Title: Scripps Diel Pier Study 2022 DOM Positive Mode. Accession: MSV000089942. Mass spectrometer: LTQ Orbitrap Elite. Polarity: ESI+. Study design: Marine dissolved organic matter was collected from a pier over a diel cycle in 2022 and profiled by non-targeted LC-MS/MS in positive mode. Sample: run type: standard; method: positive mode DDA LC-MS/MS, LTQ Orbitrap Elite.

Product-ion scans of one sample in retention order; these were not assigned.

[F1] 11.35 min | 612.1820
m/e  I
91.0569  39
167.0549  31
239.0942  58
240.0946  18
241.0914  25
285.0082  16
299.0607  38
300.0615  18
301.0584  35
355.0686  56
356.0692  35
357.0668  100
375.0771  25
420.9913  21

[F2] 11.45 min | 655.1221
m/e  I
91.0568  69
114.0730  23
149.0446  18
167.0550  100
169.0524  21
239.0938  37
240.0963  15
241.0935  21
299.0606  34
301.0618  21
344.9768  18
346.9750  16
462.9439  29
480.9604  38

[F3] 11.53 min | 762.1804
m/e  I
91.0566  29
167.0547  64
239.0936  32
241.0907  29
299.0601  70
300.0604  62
301.0580  100
303.0553  22
357.0663  27
359.0272  25
360.0262  28
361.0246  72
362.0249  25
363.0237  24

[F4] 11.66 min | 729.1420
m/e  I
91.0567  68
114.0728  22
167.0546  100
225.0425  21
239.0940  65
240.0956  20
241.0922  28
299.0606  56
300.0619  24
301.0587  39
418.9946  45
419.9968  21
420.9903  54
536.9647  26

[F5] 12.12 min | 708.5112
m/e  I
55.0295  4
439.2016  8
495.2641  84
520.3661  5
551.3262  100
607.3887  36
663.4494  5

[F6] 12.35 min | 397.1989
m/e  I
142.9379  16
160.9494  1
379.3122  23
397.1977  100

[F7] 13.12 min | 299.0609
m/e  I
110.0921  4
142.0307  4
282.2776  100
290.9650  5

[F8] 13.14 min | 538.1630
m/e  I
91.0568  6
167.0548  22
169.0513  6
281.2941  27
282.2776  100
283.2813  21
299.0605  35
299.3045  35
300.0611  21
300.3076  7
301.0581  42
346.9727  8
361.0250  7
417.0331  11

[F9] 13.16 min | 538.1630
m/e  I
91.0567  7
149.0442  7
167.0547  29
169.0512  7
281.2940  25
282.2776  100
283.2812  20
299.0604  49
299.3044  34
300.0609  31
301.0580  49
346.9729  9
361.0249  9
417.0328  12

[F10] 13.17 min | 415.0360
m/e  I
91.0568  52
114.0728  18
119.0852  9
326.9626  8
344.9749  100
357.1487  4
362.9875  10
367.9904  11
415.0334  28

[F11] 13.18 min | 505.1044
m/e  I
91.0565  26
149.0443  23
167.0547  92
168.0554  15
169.0511  29
239.0948  14
299.0600  65
300.0610  31
301.0575  100
344.9745  13
345.9748  18
346.9729  42
361.0266  23
417.0355  17

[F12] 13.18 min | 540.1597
m/e  I
90.0543  58
281.2939  12
282.2748  42
282.2990  15
283.2804  100
284.2842  66
298.2360  15
299.3038  17
300.3069  36
301.3117  16
312.2522  17
326.2689  6
450.2236  5

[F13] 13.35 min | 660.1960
m/e  I
91.0568  24
93.0360  67
116.0519  24
149.0442  19
153.0725  13
167.0548  96
169.0342  29
283.0292  100
285.0080  15
299.0603  54
301.0399  58
344.9749  94
359.0264  15
415.0347  62

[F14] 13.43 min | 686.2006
m/e  I
91.0568  37
114.0728  16
167.0546  33
225.0422  27
239.0940  45
240.0945  12
241.0912  16
299.0599  16
355.0696  19
356.0714  15
357.0667  29
359.0268  94
360.0271  41
361.0250  100

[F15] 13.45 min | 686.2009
m/e  I
91.0568  44
114.0728  18
167.0547  40
225.0420  25
239.0940  49
240.0947  17
241.0910  20
299.0602  25
355.0682  26
356.0691  16
357.0669  29
359.0269  96
360.0277  54
361.0248  100

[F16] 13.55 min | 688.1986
m/e  I
91.0569  38
114.0728  14
167.0543  31
225.0426  17
239.0938  27
240.0965  14
299.0616  17
301.0584  20
357.0664  31
359.0274  33
360.0274  43
361.0247  100
362.0249  44
363.0215  35

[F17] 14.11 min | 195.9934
m/e  I
119.9505  10
125.9637  9
136.0383  7
142.9660  6
143.9740  10
149.9609  12
154.0494  11
159.9690  9
164.0697  10
167.9721  12
172.9767  31
178.1225  6
190.9253  7
190.9872  100

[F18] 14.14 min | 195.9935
m/e  I
122.9624  6
123.0680  6
125.9646  9
136.0392  8
142.9667  8
143.9743  9
149.9620  13
150.0914  5
154.0499  14
164.0710  15
167.9723  8
172.9766  25
178.0505  9
190.9872  100

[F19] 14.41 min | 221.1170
m/e  I
147.0801  8
161.0593  13
161.0954  22
165.0543  9
165.0902  7
175.0742  9
175.1115  12
179.1060  10
189.0896  7
193.0847  8
193.1215  9
203.0685  10
203.1053  12
221.1134  100

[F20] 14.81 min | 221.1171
m/e  I
133.1010  7
147.0801  6
161.0593  14
161.0956  19
165.0547  7
175.0746  8
175.1111  14
179.0700  6
179.1059  14
193.0854  12
193.1212  7
203.0691  11
203.1053  15
221.1139  100

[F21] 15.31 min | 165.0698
m/e  I
93.0688  1
109.0639  1
109.1002  1
119.0486  1
119.0850  2
123.0433  1
123.0797  1
137.0591  2
137.0954  2
147.0433  1
147.0795  2
165.0692  100

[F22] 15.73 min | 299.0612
m/e  I
69.0691  36
149.9265  36
162.0532  36
225.1257  54
239.1048  78
243.1006  46
253.0845  57
253.1204  97
253.1595  50
255.1357  52
271.0948  36
271.1302  57
281.1157  100
281.1517  59
